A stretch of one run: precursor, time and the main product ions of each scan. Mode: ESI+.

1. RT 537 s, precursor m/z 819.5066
816.6028 ... 100%
817.6066 ... 74%
819.5081 ... 58%
798.5919 ... 46%
799.5966 ... 30%
184.0545 ... 27%
104.0802 ... 23%
132.0781 ... 18%
687.4815 ... 12%
517.2755 ... 10%
800.6004 ... 9%
763.5128 ... 6%
105.0813 ... 5%
688.4849 ... 5%
128.1213 ... 4%

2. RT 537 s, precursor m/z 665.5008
665.5004 ... 100%
147.9911 ... 91%
558.4849 ... 90%
540.4728 ... 86%
559.4875 ... 39%
541.4755 ... 34%
538.5173 ... 20%
129.9788 ... 17%
539.5200 ... 8%
560.4898 ... 6%
542.4812 ... 6%
300.2785 ... 6%

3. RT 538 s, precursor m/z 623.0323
623.0314 ... 100%
540.0037 ... 79%
477.9857 ... 34%
558.0159 ... 26%
262.2394 ... 21%
475.9906 ... 18%
393.9640 ... 17%
455.9829 ... 15%
413.9700 ... 12%
541.0087 ... 9%
500.4785 ... 8%
415.9664 ... 8%
331.9435 ... 7%
351.9510 ... 6%
457.9789 ... 4%

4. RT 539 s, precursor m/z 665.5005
558.4839 ... 100%
147.9910 ... 98%
665.4993 ... 97%
540.4736 ... 92%
559.4882 ... 38%
541.4763 ... 35%
538.5173 ... 24%
129.9784 ... 19%
539.5208 ... 8%
560.4898 ... 8%
542.4785 ... 8%
300.2778 ... 7%

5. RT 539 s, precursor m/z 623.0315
623.0323 ... 100%
540.0042 ... 84%
477.9860 ... 29%
558.0153 ... 27%
262.2386 ... 20%
393.9630 ... 16%
475.9892 ... 15%
455.9818 ... 14%
415.9668 ... 12%
413.9710 ... 11%
541.0059 ... 10%
331.9445 ... 7%
500.4814 ... 7%
289.9315 ... 6%
351.9520 ... 6%
457.9786 ... 5%

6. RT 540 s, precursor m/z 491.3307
491.3303 ... 100%
379.2011 ... 31%
165.0693 ... 13%
366.2925 ... 8%
380.2047 ... 6%
489.3243 ... 5%
381.2031 ... 4%
325.2000 ... 3%
433.2298 ... 3%
85.0721 ... 2%
488.4320 ... 2%
488.3623 ... 2%
489.4617 ... 2%
184.0545 ... 2%
270.2248 ... 2%
489.4025 ... 2%
264.2553 ... 2%
321.1150 ... 2%

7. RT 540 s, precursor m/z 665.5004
558.4848 ... 100%
147.9909 ... 97%
665.5005 ... 91%
540.4727 ... 89%
559.4880 ... 42%
541.4753 ... 35%
538.5165 ... 24%
129.9791 ... 16%
539.5198 ... 9%
560.4922 ... 8%
300.2773 ... 8%
542.4785 ... 7%

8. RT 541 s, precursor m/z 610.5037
610.5038 ... 100%
295.1777 ... 56%
297.1940 ... 36%
84.9994 ... 28%
193.1399 ... 23%
296.1819 ... 11%
165.1433 ... 8%
195.1551 ... 7%
177.1439 ... 6%
109.0731 ... 6%
608.6694 ... 6%
95.0571 ... 6%
257.2356 ... 6%
239.2208 ... 5%
298.1988 ... 5%
175.1275 ... 5%
144.0791 ... 5%
355.1788 ... 4%

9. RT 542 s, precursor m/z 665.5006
665.5007 ... 100%
558.4850 ... 97%
147.9911 ... 92%
540.4737 ... 85%
559.4881 ... 39%
541.4762 ... 32%
538.5176 ... 27%
129.9783 ... 18%
539.5220 ... 8%
300.2794 ... 8%
560.4917 ... 7%
542.4803 ... 5%
500.4770 ... 4%

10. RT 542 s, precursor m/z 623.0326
623.0312 ... 100%
540.0043 ... 83%
477.9848 ... 28%
558.0153 ... 27%
475.9878 ... 17%
393.9636 ... 16%
455.9835 ... 13%
262.2390 ... 12%
413.9694 ... 11%
415.9662 ... 10%
331.9449 ... 9%
207.1574 ... 8%
165.1422 ... 8%
541.0082 ... 8%
351.9508 ... 6%
289.9311 ... 5%
457.9766 ... 4%
500.4782 ... 4%

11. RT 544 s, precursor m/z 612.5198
612.5195 ... 100%
297.1942 ... 23%
84.9988 ... 18%
610.5052 ... 17%
295.1801 ... 9%
195.1561 ... 9%
177.1434 ... 6%
257.2332 ... 5%
144.0798 ... 5%
239.2223 ... 4%
193.1401 ... 4%
298.1989 ... 4%
109.0747 ... 3%
95.0573 ... 2%
97.0732 ... 2%
275.2466 ... 2%
296.1801 ... 2%
165.1427 ... 2%

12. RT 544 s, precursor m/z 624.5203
622.0284 ... 100%
624.5195 ... 14%
540.0036 ... 12%
477.9839 ... 5%

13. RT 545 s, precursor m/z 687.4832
687.4830 ... 100%
371.2105 ... 9%
431.2357 ... 8%
627.4602 ... 8%
169.9751 ... 7%
685.4465 ... 3%
628.4613 ... 3%
432.2387 ... 2%
151.9646 ... 2%
372.2126 ... 2%
625.4421 ... 2%
566.5520 ... 1%
684.4670 ... 1%
629.4547 ... 1%
685.5131 ... 1%
518.4821 ... 1%
341.2003 ... 1%
684.5479 ... 1%

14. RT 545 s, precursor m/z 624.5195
622.0287 ... 100%
624.5195 ... 16%
540.0031 ... 13%
477.9850 ... 4%

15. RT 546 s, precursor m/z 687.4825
687.4813 ... 100%
169.9749 ... 14%
685.4916 ... 6%
685.4405 ... 5%
566.5479 ... 4%
371.2099 ... 4%
350.2959 ... 4%
518.4869 ... 3%
432.2500 ... 3%
578.5098 ... 3%
431.2369 ... 3%
627.4521 ... 2%
151.9626 ... 2%
401.2183 ... 2%
628.4570 ... 2%
387.2080 ... 2%
351.3022 ... 2%
669.4846 ... 2%

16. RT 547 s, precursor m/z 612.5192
612.5195 ... 100%
297.1943 ... 26%
84.9991 ... 19%
195.1562 ... 8%
177.1437 ... 6%
610.5034 ... 6%
298.1979 ... 5%
144.0785 ... 5%
257.2330 ... 4%
239.2220 ... 4%
356.2687 ... 2%
295.1801 ... 2%
95.0577 ... 2%
97.0724 ... 2%
333.1958 ... 2%
109.0742 ... 2%
121.0765 ... 1%
359.2129 ... 1%

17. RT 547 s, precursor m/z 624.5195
622.0289 ... 100%
624.5201 ... 15%
540.0046 ... 13%
477.9850 ... 5%
558.0143 ... 4%

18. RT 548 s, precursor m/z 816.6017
816.6026 ... 100%
798.5926 ... 29%
104.0803 ... 19%
184.0533 ... 16%
799.5939 ... 16%
132.0777 ... 8%
687.4822 ... 5%
745.4868 ... 5%
800.5994 ... 4%
814.5848 ... 3%
760.5411 ... 3%
556.4656 ... 2%
224.1843 ... 2%
178.0880 ... 2%
86.0676 ... 2%
761.5366 ... 2%
185.0575 ... 2%
746.4991 ... 1%

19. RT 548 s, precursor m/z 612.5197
612.5191 ... 100%
297.1944 ... 26%
84.9990 ... 19%
195.1559 ... 8%
177.1439 ... 7%
298.1976 ... 6%
257.2339 ... 5%
610.5039 ... 5%
144.0793 ... 5%
239.2218 ... 4%
97.0735 ... 2%
356.2727 ... 2%
333.1966 ... 2%
609.4199 ... 1%
295.1791 ... 1%
95.0575 ... 1%
196.1589 ... 1%
610.4223 ... 1%

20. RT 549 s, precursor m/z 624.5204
622.0284 ... 100%
624.5200 ... 17%
540.0035 ... 13%
477.9843 ... 4%

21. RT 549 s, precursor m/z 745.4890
745.4877 ... 100%
184.0542 ... 39%
493.2756 ... 25%
494.2803 ... 7%
687.4840 ... 6%
428.3709 ... 3%
309.2309 ... 3%
518.4879 ... 3%
500.4757 ... 3%
509.1836 ... 2%
495.2883 ... 2%
185.0595 ... 2%
742.5435 ... 2%
135.0936 ... 2%
519.4943 ... 2%

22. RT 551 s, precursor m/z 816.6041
816.6027 ... 100%
798.5919 ... 29%
104.0798 ... 17%
184.0534 ... 16%
799.5968 ... 13%
814.5902 ... 12%
132.0787 ... 7%
800.5943 ... 4%
687.4824 ... 2%
86.0671 ... 2%
185.0576 ... 2%
556.4700 ... 2%
499.3328 ... 2%
813.6312 ... 1%
813.5652 ... 1%
763.5161 ... 1%
472.3588 ... 1%
133.0796 ... 1%

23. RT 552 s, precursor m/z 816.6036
816.6027 ... 100%
798.5923 ... 29%
814.5855 ... 21%
184.0540 ... 19%
799.5925 ... 18%
104.0797 ... 16%
132.0784 ... 9%
800.6056 ... 6%
750.5536 ... 4%
687.4789 ... 3%
556.4738 ... 3%
185.0582 ... 3%
745.4860 ... 3%
813.5456 ... 2%
688.4846 ... 2%
751.5510 ... 1%
763.5139 ... 1%
500.3402 ... 1%

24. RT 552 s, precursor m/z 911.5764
911.5763 ... 100%
515.2560 ... 12%
745.4917 ... 9%
746.4913 ... 8%
104.0792 ... 6%
659.3682 ... 6%
851.5544 ... 4%
687.4856 ... 4%
184.0549 ... 3%
660.3689 ... 3%
909.5070 ... 3%
908.7797 ... 3%
655.3264 ... 3%
419.2431 ... 2%
909.6288 ... 2%
516.2557 ... 2%
686.4558 ... 2%
518.4922 ... 2%

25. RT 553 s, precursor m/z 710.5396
710.5383 ... 100%
646.5402 ... 24%
647.5438 ... 11%
390.2893 ... 9%
276.2543 ... 8%
333.1954 ... 7%
454.2918 ... 6%
184.0548 ... 6%
708.1747 ... 5%
708.5206 ... 5%
707.1715 ... 4%
648.5431 ... 3%
165.0701 ... 3%
530.4897 ... 2%
361.2656 ... 2%
456.2881 ... 2%
283.1583 ... 2%
301.1689 ... 2%

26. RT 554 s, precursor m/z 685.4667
685.4659 ... 100%
369.1959 ... 16%
429.2197 ... 9%
625.4431 ... 5%
370.1981 ... 3%
626.4476 ... 2%
430.2211 ... 2%
387.2079 ... 2%
329.2015 ... 2%
297.1730 ... 1%
213.1105 ... 1%
231.1232 ... 1%
315.1839 ... 1%
189.1085 ... 1%
279.1634 ... 1%

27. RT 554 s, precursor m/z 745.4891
745.4896 ... 100%
497.3053 ... 17%
184.0544 ... 12%
489.2431 ... 7%
498.3113 ... 3%
313.2629 ... 3%
490.2440 ... 3%
685.4623 ... 2%
428.3670 ... 1%
687.4841 ... 1%
499.3095 ... 1%
475.3213 ... 1%
742.5630 ... 1%
239.2229 ... 1%
686.4719 ... 1%
429.3713 ... 1%

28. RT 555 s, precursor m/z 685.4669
685.4666 ... 100%
369.1955 ... 22%
429.2194 ... 9%
625.4460 ... 6%
370.1992 ... 5%
626.4466 ... 3%
387.2065 ... 2%
430.2225 ... 2%
329.2012 ... 2%
213.1108 ... 1%
297.1735 ... 1%

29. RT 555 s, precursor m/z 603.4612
197.0783 ... 100%
329.2011 ... 97%
297.1739 ... 97%
213.1103 ... 87%
279.1618 ... 83%
195.0989 ... 57%
311.1912 ... 46%
171.0975 ... 39%
253.1452 ... 38%
169.0797 ... 31%
261.1511 ... 26%
330.2038 ... 26%
347.2120 ... 25%
237.1489 ... 25%
231.1226 ... 24%
198.0818 ... 21%
280.1659 ... 20%
185.0768 ... 20%

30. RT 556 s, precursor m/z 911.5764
911.5764 ... 100%
659.3622 ... 6%
655.3337 ... 2%
660.3663 ... 2%
749.5265 ... 1%
515.2584 ... 1%
313.2635 ... 1%
656.3367 ... 1%
104.0790 ... 1%
750.5305 ... 1%
661.3684 ... 1%

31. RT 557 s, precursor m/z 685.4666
685.4664 ... 100%
369.1956 ... 19%
429.2187 ... 9%
625.4424 ... 6%
370.2002 ... 5%
387.2067 ... 3%
626.4468 ... 2%
430.2214 ... 2%
329.2004 ... 2%
213.1097 ... 1%
297.1739 ... 1%
187.0927 ... 1%

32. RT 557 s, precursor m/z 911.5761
911.5765 ... 100%
659.3619 ... 7%
655.3293 ... 3%
660.3642 ... 2%
518.3426 ... 2%
471.2333 ... 2%
749.5230 ... 2%
515.2581 ... 1%
527.2992 ... 1%
415.1660 ... 1%
313.2629 ... 1%
104.0799 ... 1%
686.4734 ... 1%
536.3521 ... 1%
656.3329 ... 1%
750.5216 ... 1%
661.3643 ... 1%
347.0894 ... 1%

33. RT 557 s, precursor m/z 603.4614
329.1997 ... 100%
197.0779 ... 98%
213.1106 ... 97%
297.1730 ... 85%
279.1612 ... 81%
493.2747 ... 60%
195.0981 ... 48%
311.1912 ... 44%
253.1431 ... 36%
169.0805 ... 35%
231.1212 ... 35%
601.4659 ... 34%
601.4495 ... 31%
225.0597 ... 31%
545.3782 ... 25%
185.0771 ... 24%
223.0949 ... 24%
261.1511 ... 23%

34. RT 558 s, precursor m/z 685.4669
685.4667 ... 100%
369.1961 ... 21%
429.2192 ... 10%
625.4456 ... 6%
370.1990 ... 5%
387.2059 ... 3%
626.4478 ... 3%
430.2231 ... 3%
329.2009 ... 2%
213.1097 ... 1%
343.1797 ... 1%
297.1723 ... 1%

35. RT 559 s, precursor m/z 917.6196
527.2980 ... 100%
415.1696 ... 95%
471.2341 ... 94%
528.3015 ... 33%
581.2367 ... 32%
472.2378 ... 27%
563.2258 ... 25%
675.3536 ... 24%
416.1728 ... 24%
619.2911 ... 23%
637.2993 ... 23%
731.4186 ... 19%
582.2396 ... 14%
732.4208 ... 10%
583.3627 ... 9%
625.2218 ... 9%
564.2305 ... 9%
693.3672 ... 9%

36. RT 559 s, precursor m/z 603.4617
225.0602 ... 100%
493.2743 ... 62%
545.3793 ... 61%
329.2006 ... 36%
207.0488 ... 28%
433.2539 ... 27%
601.4440 ... 27%
601.4744 ... 24%
197.0766 ... 20%
600.4644 ... 20%
279.1607 ... 19%
297.1721 ... 19%
179.0492 ... 18%
600.4193 ... 17%
226.0641 ... 16%
546.3848 ... 14%
213.1105 ... 12%
494.2748 ... 12%

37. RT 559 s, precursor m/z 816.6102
816.6018 ... 100%
814.5883 ... 42%
798.5914 ... 28%
104.0798 ... 27%
184.0548 ... 21%
799.5963 ... 14%
132.0780 ... 12%
800.5980 ... 6%
138.0678 ... 4%
328.3106 ... 4%
145.0811 ... 3%
493.2757 ... 3%
813.6171 ... 3%
308.2446 ... 2%
156.0815 ... 2%
759.5342 ... 2%
133.0808 ... 2%
290.2352 ... 2%

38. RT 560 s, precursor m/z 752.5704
280.2514 ... 100%
257.2121 ... 85%
554.4912 ... 79%
274.2393 ... 47%
572.5016 ... 41%
275.2255 ... 36%
555.4944 ... 34%
394.3239 ... 29%
376.3130 ... 28%
281.2536 ... 24%
179.1602 ... 23%
536.4803 ... 20%
573.5042 ... 20%
81.0397 ... 19%
258.2150 ... 18%
95.0567 ... 15%
245.2108 ... 14%
292.2512 ... 12%

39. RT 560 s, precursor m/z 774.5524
774.5526 ... 100%
184.0539 ... 9%
346.2623 ... 1%
612.4962 ... 1%
771.5088 ... 1%
772.5042 ... 1%
613.5051 ... 1%
185.0572 ... 1%

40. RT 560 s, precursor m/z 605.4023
605.4024 ... 100%
225.0601 ... 36%
545.3792 ... 23%
493.2717 ... 12%
433.2502 ... 10%
207.0484 ... 9%
546.3832 ... 9%
602.4380 ... 7%
179.0505 ... 5%
161.0387 ... 5%
226.0637 ... 5%
603.4429 ... 5%
494.2755 ... 3%
281.1284 ... 3%
197.0630 ... 2%
321.1215 ... 2%
189.0352 ... 2%
490.3122 ... 2%

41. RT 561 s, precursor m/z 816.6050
816.6010 ... 100%
814.5856 ... 45%
104.0799 ... 32%
798.5928 ... 31%
184.0535 ... 18%
799.5946 ... 16%
132.0780 ... 11%
800.5908 ... 5%
341.2008 ... 2%
569.3126 ... 2%
801.6029 ... 2%
178.0885 ... 2%
813.6550 ... 2%
133.0813 ... 2%

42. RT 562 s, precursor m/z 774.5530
774.5528 ... 100%
184.0542 ... 8%
612.4983 ... 2%
346.2625 ... 2%
772.5089 ... 1%
771.5042 ... 1%
613.5015 ... 1%
518.4906 ... 1%

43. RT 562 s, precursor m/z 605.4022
605.4012 ... 100%
225.0597 ... 37%
545.3794 ... 25%
602.4377 ... 20%
433.2509 ... 13%
207.0478 ... 12%
603.4417 ... 9%
493.2730 ... 9%
179.0508 ... 8%
546.3826 ... 6%
161.0385 ... 5%
490.3093 ... 5%
226.0625 ... 5%
434.2545 ... 3%
189.0365 ... 3%
197.0611 ... 2%
494.2721 ... 2%
547.3843 ... 2%

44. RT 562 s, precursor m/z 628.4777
625.5221 ... 100%
325.2020 ... 77%
625.4259 ... 71%
626.5300 ... 69%
341.1974 ... 58%
225.0591 ... 47%
262.2368 ... 40%
626.4276 ... 39%
357.1939 ... 39%
343.2120 ... 33%
371.2142 ... 32%
327.2170 ... 29%
373.2278 ... 24%
323.1903 ... 22%
541.3852 ... 20%
371.1753 ... 18%
356.2445 ... 16%
569.4174 ... 16%

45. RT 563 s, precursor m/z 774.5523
774.5514 ... 100%
184.0542 ... 73%
185.0571 ... 5%
262.2406 ... 4%
518.4886 ... 4%

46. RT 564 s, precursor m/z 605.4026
605.4028 ... 100%
602.4385 ... 78%
225.0591 ... 44%
603.4431 ... 33%
545.3785 ... 15%
493.2738 ... 15%
490.3115 ... 14%
207.0467 ... 13%
433.2491 ... 12%
179.0502 ... 6%
546.3820 ... 5%
226.0626 ... 4%
161.0376 ... 4%
281.1242 ... 4%
491.3126 ... 4%
434.2564 ... 3%

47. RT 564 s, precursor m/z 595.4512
595.4528 ... 100%
593.4139 ... 6%
341.1983 ... 6%
339.1850 ... 4%
313.1907 ... 3%
592.6722 ... 2%
592.4346 ... 2%
343.2181 ... 1%
314.1922 ... 1%
173.1105 ... 1%
593.6768 ... 1%
145.0783 ... 1%
283.1924 ... 1%
133.0773 ... 1%
255.1425 ... 1%
340.1930 ... 1%
161.1114 ... 1%
105.0427 ... 1%

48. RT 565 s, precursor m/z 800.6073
800.6067 ... 100%
104.0800 ... 17%
184.0539 ... 8%
132.0782 ... 8%
497.3923 ... 5%
498.3976 ... 2%
178.0895 ... 2%
283.0072 ... 2%
797.5311 ... 1%
540.4717 ... 1%
105.0830 ... 1%
325.2037 ... 1%
472.3590 ... 1%
797.6533 ... 1%
798.5278 ... 1%
185.0579 ... 1%

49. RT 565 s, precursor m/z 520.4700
500.4813 ... 100%
365.1555 ... 82%
407.2324 ... 79%
253.0303 ... 70%
309.0904 ... 69%
518.4960 ... 60%
366.1663 ... 39%
97.0734 ... 37%
280.2487 ... 34%
517.3773 ... 32%
517.4174 ... 32%
109.0750 ... 31%
518.4636 ... 30%
501.4763 ... 29%
149.0741 ... 27%
107.0596 ... 25%
163.1292 ... 24%
95.0555 ... 23%

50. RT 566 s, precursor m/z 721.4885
184.0546 ... 100%
469.3092 ... 81%
470.3105 ... 28%
719.5060 ... 20%
718.5002 ... 17%
441.1145 ... 13%
718.5600 ... 13%
719.4326 ... 11%
497.3998 ... 11%
325.2029 ... 11%
313.2596 ... 9%
493.2763 ... 9%
135.0937 ... 8%
383.2131 ... 8%
320.1392 ... 8%
185.0573 ... 8%
467.3063 ... 8%
494.2873 ... 7%

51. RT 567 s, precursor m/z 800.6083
800.6077 ... 100%
104.0799 ... 16%
184.0542 ... 11%
132.0774 ... 8%
797.5210 ... 2%
178.0871 ... 2%
325.2032 ... 2%
798.5260 ... 1%
283.0030 ... 1%
472.3522 ... 1%
540.4749 ... 1%
797.6368 ... 1%
185.0560 ... 1%
497.3945 ... 1%
798.6630 ... 1%
105.0819 ... 1%
499.2714 ... 1%
541.4763 ... 1%

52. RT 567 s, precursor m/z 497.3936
497.3941 ... 100%
181.0307 ... 17%
182.0337 ... 6%
109.0396 ... 5%
365.1583 ... 4%
309.0969 ... 4%
158.9413 ... 4%
123.0543 ... 3%
184.8710 ... 2%
181.0610 ... 2%
105.0428 ... 2%
153.0309 ... 2%
495.2362 ... 2%
494.5652 ... 2%
177.1434 ... 2%
123.0945 ... 2%
135.0559 ... 2%
151.0947 ... 1%

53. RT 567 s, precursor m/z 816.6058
184.0541 ... 100%
816.6036 ... 96%
798.5955 ... 33%
814.5897 ... 32%
104.0802 ... 28%
799.6004 ... 16%
132.0778 ... 9%
185.0585 ... 8%
800.6029 ... 6%

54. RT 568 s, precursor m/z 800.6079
800.6071 ... 100%
104.0802 ... 16%
184.0547 ... 11%
132.0780 ... 8%
283.0073 ... 2%
540.4723 ... 1%
105.0843 ... 1%
797.6310 ... 1%
178.0879 ... 1%
185.0569 ... 1%
798.6451 ... 1%
472.3625 ... 1%
544.3624 ... 1%
86.0679 ... 1%
797.5396 ... 1%

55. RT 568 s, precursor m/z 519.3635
519.3639 ... 100%
517.3832 ... 30%
407.2354 ... 19%
408.2372 ... 5%
237.1317 ... 3%
500.4798 ... 3%
295.1042 ... 2%
501.4803 ... 2%
253.0263 ... 1%

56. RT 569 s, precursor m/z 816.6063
184.0544 ... 100%
816.6024 ... 84%
798.5975 ... 34%
814.5891 ... 23%
104.0800 ... 20%
799.5990 ... 16%
747.5000 ... 13%
132.0788 ... 9%
185.0582 ... 5%
800.6105 ... 4%

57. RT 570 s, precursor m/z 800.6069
800.6068 ... 100%
104.0799 ... 15%
184.0542 ... 14%
132.0784 ... 8%
283.0072 ... 2%
178.0874 ... 2%
797.6497 ... 2%
798.6684 ... 1%
544.3573 ... 1%
631.4950 ... 1%
86.0665 ... 1%
105.0827 ... 1%
797.5403 ... 1%
540.4736 ... 1%
185.0562 ... 1%
472.3602 ... 1%
361.2697 ... 1%
325.2017 ... 1%

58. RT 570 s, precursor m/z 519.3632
517.3837 ... 100%
519.3618 ... 45%
407.2339 ... 12%
237.1306 ... 7%

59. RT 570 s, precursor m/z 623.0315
623.0315 ... 100%
540.0038 ... 80%
558.0159 ... 30%
477.9868 ... 28%
475.9899 ... 18%
393.9633 ... 16%
455.9810 ... 15%
415.9656 ... 12%
413.9716 ... 11%
541.0079 ... 9%
331.9434 ... 8%
289.9321 ... 6%
351.9513 ... 5%
353.9499 ... 4%
290.9140 ... 4%
457.9772 ... 4%

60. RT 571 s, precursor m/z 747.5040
747.5049 ... 100%
184.0538 ... 75%
495.2905 ... 9%
745.4638 ... 9%
744.4619 ... 9%
687.4874 ... 7%
428.3670 ... 7%
744.5806 ... 6%
185.0562 ... 5%
497.3030 ... 5%
355.1752 ... 5%
383.3568 ... 4%
745.6030 ... 4%
161.1109 ... 4%
429.3677 ... 4%
688.5488 ... 4%
509.1840 ... 3%
493.2766 ... 3%

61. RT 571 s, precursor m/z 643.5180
500.4796 ... 100%
518.4901 ... 98%
262.2392 ... 76%
501.4822 ... 38%
519.4936 ... 35%
280.2513 ... 29%
520.5038 ... 17%
263.2426 ... 15%
502.4930 ... 15%
641.4492 ... 13%
640.4474 ... 11%
264.2552 ... 10%
640.9456 ... 8%
355.2162 ... 6%
583.4377 ... 6%
281.2536 ... 6%
334.3027 ... 5%
625.5054 ... 4%

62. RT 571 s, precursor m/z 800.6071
800.6064 ... 100%
104.0798 ... 18%
184.0543 ... 15%
132.0779 ... 8%
178.0878 ... 2%
283.0052 ... 2%
544.3557 ... 1%
185.0556 ... 1%
798.6423 ... 1%
105.0836 ... 1%
797.6434 ... 1%
472.3599 ... 1%
798.5468 ... 1%
797.5168 ... 1%
133.0802 ... 1%
86.0672 ... 1%

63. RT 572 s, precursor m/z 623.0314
623.0314 ... 100%
540.0038 ... 75%
477.9853 ... 33%
558.0157 ... 29%
393.9650 ... 17%
475.9887 ... 17%
455.9833 ... 15%
413.9704 ... 11%
415.9680 ... 11%
541.0080 ... 10%
331.9424 ... 8%
351.9520 ... 6%
457.9774 ... 6%
290.9161 ... 5%
289.9332 ... 5%
621.4449 ... 4%

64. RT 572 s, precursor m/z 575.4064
575.4049 ... 100%
323.1876 ... 5%
573.4487 ... 5%
293.1985 ... 2%
572.4357 ... 2%
317.1956 ... 2%
324.1909 ... 1%
95.0580 ... 1%
147.0924 ... 1%
121.0780 ... 1%
119.0595 ... 1%
183.1002 ... 1%
97.0369 ... 1%
159.0936 ... 1%
325.2053 ... 1%
211.1299 ... 1%
299.1828 ... 1%
185.1109 ... 1%

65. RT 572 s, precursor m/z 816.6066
184.0544 ... 100%
816.6024 ... 76%
747.5029 ... 26%
798.5980 ... 25%
799.5969 ... 16%
748.5076 ... 11%
132.0792 ... 9%
814.5933 ... 9%
104.0790 ... 9%
185.0582 ... 7%
800.5999 ... 5%

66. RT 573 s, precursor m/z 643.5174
518.4901 ... 100%
500.4784 ... 96%
262.2394 ... 65%
519.4937 ... 36%
501.4827 ... 36%
280.2513 ... 31%
520.5018 ... 23%
502.4896 ... 16%
264.2543 ... 12%
263.2419 ... 11%
640.4482 ... 8%
641.4494 ... 8%
256.2519 ... 6%
503.4970 ... 5%
281.2548 ... 4%
640.9426 ... 4%
126.0076 ... 4%
334.3017 ... 4%

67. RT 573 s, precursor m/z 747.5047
747.5043 ... 100%
497.3041 ... 12%
491.2586 ... 6%
184.0542 ... 5%
498.3085 ... 4%
313.2619 ... 2%
492.2608 ... 1%
475.3217 ... 1%
239.2225 ... 1%
687.4828 ... 1%
359.2478 ... 1%
499.3102 ... 1%
383.3570 ... 1%
745.5635 ... 1%

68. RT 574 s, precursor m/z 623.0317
623.0328 ... 100%
540.0033 ... 90%
477.9854 ... 33%
558.0154 ... 31%
455.9821 ... 19%
475.9896 ... 18%
393.9623 ... 18%
413.9701 ... 13%
331.9466 ... 12%
415.9655 ... 12%
541.0064 ... 11%
351.9510 ... 9%
289.9315 ... 6%
457.9766 ... 6%
373.9570 ... 5%
287.9354 ... 5%
333.9386 ... 4%

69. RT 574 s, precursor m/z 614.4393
614.4397 ... 100%
612.5189 ... 46%
502.3112 ... 30%
297.1947 ... 14%
611.4376 ... 14%
84.9989 ... 10%
612.4361 ... 9%
390.1846 ... 7%
503.3128 ... 6%
355.1804 ... 6%
357.1956 ... 5%
359.2148 ... 5%
177.1448 ... 3%
325.2059 ... 3%
121.0752 ... 2%
159.0962 ... 2%
144.0790 ... 2%
239.2224 ... 2%

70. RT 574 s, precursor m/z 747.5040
747.5044 ... 100%
497.3055 ... 17%
491.2576 ... 8%
498.3083 ... 5%
184.0543 ... 3%
313.2638 ... 2%
492.2625 ... 2%
239.2213 ... 1%
475.3232 ... 1%

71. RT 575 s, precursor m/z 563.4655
313.2629 ... 100%
314.2665 ... 21%
307.2154 ... 20%
233.1755 ... 17%
215.1629 ... 15%
135.0931 ... 11%
149.1095 ... 9%
173.1121 ... 9%
95.0571 ... 8%
310.2984 ... 8%
109.0743 ... 7%
257.2340 ... 7%
205.1770 ... 6%
121.0752 ... 6%
239.2221 ... 6%
282.2669 ... 6%
159.0950 ... 5%
315.2703 ... 5%

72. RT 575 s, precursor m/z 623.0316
623.0318 ... 100%
540.0040 ... 87%
477.9853 ... 35%
558.0143 ... 27%
475.9902 ... 20%
393.9644 ... 18%
455.9828 ... 17%
413.9707 ... 11%
415.9648 ... 10%
331.9438 ... 10%
541.0054 ... 9%
351.9510 ... 9%
289.9323 ... 5%
457.9778 ... 4%

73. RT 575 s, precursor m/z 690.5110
690.5121 ... 100%
438.2946 ... 30%
626.5112 ... 26%
374.2951 ... 13%
627.5145 ... 12%
439.3005 ... 11%
687.4797 ... 5%
688.4856 ... 4%
440.2997 ... 3%
375.2971 ... 3%
169.9767 ... 2%
628.5193 ... 2%
275.1864 ... 2%
376.3086 ... 1%
152.0455 ... 1%
355.1794 ... 1%

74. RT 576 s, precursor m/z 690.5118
690.5104 ... 100%
438.2953 ... 39%
626.5110 ... 31%
374.2953 ... 15%
439.2985 ... 11%
687.4803 ... 11%
627.5148 ... 10%
375.2982 ... 5%
688.4841 ... 4%
440.2968 ... 3%
628.5195 ... 3%
376.3082 ... 2%
275.1865 ... 2%
152.0482 ... 2%
169.9748 ... 2%

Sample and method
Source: Sarcophyton glaucum
Acquired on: maXis
Study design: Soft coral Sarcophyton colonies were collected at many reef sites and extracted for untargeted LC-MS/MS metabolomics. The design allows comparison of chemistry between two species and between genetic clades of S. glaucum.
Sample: genotype: clade F; method: C18 reverse phase, ESI positive, maXis; material: soft coral tissue, dried; extract: dichloromethane-methanol (1:1); latitude and longitude as deposited: 7.08 N, 134.26 E
Project: Sarcophyton coral samples from Palau
